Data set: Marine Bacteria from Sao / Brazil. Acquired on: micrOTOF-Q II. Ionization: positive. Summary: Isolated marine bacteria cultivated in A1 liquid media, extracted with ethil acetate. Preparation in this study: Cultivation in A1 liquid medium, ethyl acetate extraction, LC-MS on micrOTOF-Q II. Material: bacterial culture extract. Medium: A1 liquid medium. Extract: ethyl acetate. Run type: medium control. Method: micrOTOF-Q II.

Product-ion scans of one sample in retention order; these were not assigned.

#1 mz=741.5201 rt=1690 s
741.515:100.0
603.530:82.8
733.503:32.5
732.999:24.4
604.534:21.5
329.298:18.1
133.084:17.4
327.760:15.3
349.770:15.1
285.277:14.1

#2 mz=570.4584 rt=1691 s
371.227:100.0
377.204:58.8
553.430:34.5
372.230:28.9
570.459:28.8
378.207:22.6
313.193:21.0
321.143:11.6
557.396:11.3
327.198:10.5

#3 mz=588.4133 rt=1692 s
588.408:100.0
291.225:10.4
573.393:7.6
361.234:7.1
586.314:5.0
331.141:5.0
332.149:4.8
335.260:4.8
586.566:4.8
427.286:4.3

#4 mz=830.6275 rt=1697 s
435.307:100.0
420.203:98.9
796.565:70.3
436.314:64.9
795.586:60.5
398.240:52.4
429.272:45.9
331.229:44.8
337.296:44.3
123.108:42.7

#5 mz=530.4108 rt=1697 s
291.229:100.0
311.184:60.8
513.376:41.3
331.261:20.8
528.472:17.4
359.201:16.9
437.325:14.2
328.204:13.9
292.234:12.7
312.189:12.4

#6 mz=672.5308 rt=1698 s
357.149:100.0
655.512:84.0
283.268:81.6
423.326:76.2
656.507:54.9
331.210:51.6
463.368:45.4
273.242:42.8
424.329:42.0
115.110:39.1

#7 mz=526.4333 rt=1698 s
327.201:100.0
509.399:51.6
328.208:16.0
526.433:15.4
133.085:12.0
469.209:10.7
510.400:10.7
283.172:9.2
524.512:8.4
291.226:6.6

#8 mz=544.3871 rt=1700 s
544.383:100.0
291.235:21.1
542.476:9.5
315.182:8.8
335.265:7.9
121.062:6.6
527.370:5.6
87.040:5.4
292.234:5.0
542.260:4.9

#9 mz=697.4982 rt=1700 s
509.456:100.0
510.455:34.0
697.507:13.0
285.276:6.9
688.964:6.4
327.757:5.5
329.307:5.3
689.477:5.3
133.085:5.3
511.458:4.5

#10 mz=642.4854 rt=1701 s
255.227:100.0
625.453:41.5
256.231:31.4
626.451:20.0
640.511:17.7
640.357:15.0
387.308:13.7
109.100:13.1
425.321:12.4
331.222:12.0

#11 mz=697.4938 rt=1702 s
509.455:100.0
510.455:31.8
697.489:26.3
688.970:19.6
689.481:15.7
327.758:12.4
285.275:12.3
133.086:12.1
329.304:11.4
590.863:7.7

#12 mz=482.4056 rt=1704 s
283.176:100.0
480.451:52.4
465.377:44.5
133.085:11.5
284.181:10.6
290.152:9.6
466.373:9.6
315.280:5.1
439.259:4.9
427.163:4.6
